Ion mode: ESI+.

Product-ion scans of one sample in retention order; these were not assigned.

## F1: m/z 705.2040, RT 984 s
# major, over 25%
705.203
# moderate, 5 to 25%
327.088
# minor, up to 5%
69.073,135.085,193.126,302.066,337.226,426.173,453.242,453.251,453.275,535.403,557.497,580.395

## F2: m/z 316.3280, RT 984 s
# major, over 25%
70.068,88.081,102.095,106.090,316.330
# moderate, 5 to 25%
71.066,214.116,255.306,262.109,278.149
# minor, up to 5%
126.960,128.109,272.297,298.311

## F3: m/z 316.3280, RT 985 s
# major, over 25%
88.080,102.095,106.091,316.329
# moderate, 5 to 25%
70.070,86.062,89.083,163.132,213.126,298.321
# minor, up to 5%
68.054,104.074,212.239,224.257

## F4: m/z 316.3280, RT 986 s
# major, over 25%
88.080,106.091,316.330
# moderate, 5 to 25%
70.069,71.089,102.093,213.121,299.327
# minor, up to 5%
107.096,118.085,170.097,262.117,278.149,298.322

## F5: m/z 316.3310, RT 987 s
# major, over 25%
70.069,88.079,106.091,298.318
# moderate, 5 to 25%
85.106,86.062,91.060,102.094,107.092,177.165,203.901,271.276,272.323,299.326

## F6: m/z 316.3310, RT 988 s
# major, over 25%
70.067,88.080,106.092,316.331
# moderate, 5 to 25%
58.077,71.089,85.104,98.097,102.097,103.096,107.093,298.320
# minor, up to 5%
57.076,155.149

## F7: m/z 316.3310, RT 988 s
# major, over 25%
88.080,106.091,316.332
# moderate, 5 to 25%
70.068,85.108,102.093,298.315,299.320
# minor, up to 5%
67.062,71.092,106.127,254.293,263.119,301.330

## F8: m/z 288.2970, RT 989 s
# major, over 25%
270.283,288.296
# moderate, 5 to 25%
106.092,226.261,244.276
# minor, up to 5%
102.100,102.110,134.066,134.101,145.014,178.964,229.238,271.286,272.300

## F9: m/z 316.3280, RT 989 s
# major, over 25%
70.069,88.078,102.094,106.090,316.329
# moderate, 5 to 25%
66.038,71.089,82.071,88.115,107.092,217.104,254.288,272.300,298.306

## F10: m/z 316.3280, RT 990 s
# major, over 25%
70.070,88.080,106.091,298.322,316.328
# moderate, 5 to 25%
71.090,85.106,86.105,102.083,102.098,107.095,213.117,299.330
# minor, up to 5%
261.129

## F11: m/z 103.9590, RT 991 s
# major, over 25%
92.054,93.062
# moderate, 5 to 25%
65.040,66.046,79.061,89.043,90.018

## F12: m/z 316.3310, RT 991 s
# major, over 25%
70.068,88.079,106.090,316.330
# moderate, 5 to 25%
71.085,85.105,102.097,120.907,148.042,292.085,298.317,300.333
# minor, up to 5%
237.130,250.134

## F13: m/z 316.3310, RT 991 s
# major, over 25%
70.069,88.079,106.091,298.318,316.330
# moderate, 5 to 25%
71.088,85.104,89.078,102.097,107.097,213.125,236.114,254.306,272.312

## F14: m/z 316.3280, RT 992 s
# major, over 25%
88.080,106.092,316.332
# moderate, 5 to 25%
70.069,102.098,254.281,272.300,298.311,299.322
# minor, up to 5%
85.105,91.063,107.097,133.093,213.118

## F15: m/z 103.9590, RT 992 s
# major, over 25%
67.057,92.053,93.061
# moderate, 5 to 25%
65.037,67.047,77.043,80.056,91.040

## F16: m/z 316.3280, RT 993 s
# major, over 25%
70.067,88.080,106.091,316.329
# moderate, 5 to 25%
81.073,85.108,102.096,106.083,107.088,133.106,213.117,298.316,299.320
# minor, up to 5%
176.080

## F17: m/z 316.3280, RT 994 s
# major, over 25%
70.068,88.080,106.092,316.328
# moderate, 5 to 25%
68.053,71.085,84.087,85.104,89.082,102.093,131.133,298.318,299.316
# minor, up to 5%
254.287

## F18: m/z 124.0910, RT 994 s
# major, over 25%
107.060,124.090
# moderate, 5 to 25%
83.066,92.055
# minor, up to 5%
95.069

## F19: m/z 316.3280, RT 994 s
# major, over 25%
70.068,88.081,106.091,298.316,316.329
# moderate, 5 to 25%
102.093,107.099,238.111,299.324
# minor, up to 5%
85.104,89.086,129.073,212.123,222.098

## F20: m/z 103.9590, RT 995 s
# major, over 25%
65.042,92.052,93.062
# moderate, 5 to 25%
59.056,66.052,67.060,77.041,79.058

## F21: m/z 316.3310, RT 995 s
# major, over 25%
70.070,88.080,106.090,298.318,316.329
# moderate, 5 to 25%
71.090,102.096,107.090,148.116,213.125,254.294,299.325
# minor, up to 5%
160.092,262.139

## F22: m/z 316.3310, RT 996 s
# major, over 25%
70.068,88.081,102.097,106.090,213.114,298.319,316.329
# moderate, 5 to 25%
103.097,108.089,163.155,254.291,278.162,299.323
# minor, up to 5%
236.105

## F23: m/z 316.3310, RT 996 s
# major, over 25%
70.068,88.080,106.091,316.328
# moderate, 5 to 25%
102.095,198.095,213.123,237.126,254.294,272.303,298.316,298.346,299.321,300.319

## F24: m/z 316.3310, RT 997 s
# major, over 25%
70.069,88.079,106.091,316.328
# moderate, 5 to 25%
85.108,89.083,107.093,213.119,298.321,299.317
# minor, up to 5%
71.075,102.098,198.063,272.309

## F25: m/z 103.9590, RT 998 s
# major, over 25%
92.051
# moderate, 5 to 25%
65.042,67.057,77.042,79.054,93.061
# minor, up to 5%
79.042

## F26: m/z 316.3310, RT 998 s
# major, over 25%
88.079,106.090,316.329
# moderate, 5 to 25%
70.069,85.106,89.082,102.097,213.113,298.320
# minor, up to 5%
86.064,141.983,166.976,236.113,247.869

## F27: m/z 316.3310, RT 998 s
# major, over 25%
70.068,88.079,106.091,298.318,316.330
# moderate, 5 to 25%
71.070,71.089,102.096,211.130,213.126
# minor, up to 5%
254.288,262.138,272.299,299.321

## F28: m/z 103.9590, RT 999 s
# major, over 25%
92.052,93.059
# moderate, 5 to 25%
65.044,67.049,77.037,79.060,80.054,80.067,81.073,89.037,93.068

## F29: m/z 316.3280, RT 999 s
# major, over 25%
70.067,88.079,102.097,106.090,298.322,316.331
# moderate, 5 to 25%
71.088,85.105,89.087,190.978,213.129
# minor, up to 5%
211.104,261.235,272.295

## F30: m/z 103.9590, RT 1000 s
# major, over 25%
65.044,92.052,93.062
# moderate, 5 to 25%
66.048,67.041,67.059,77.044,78.034,79.057
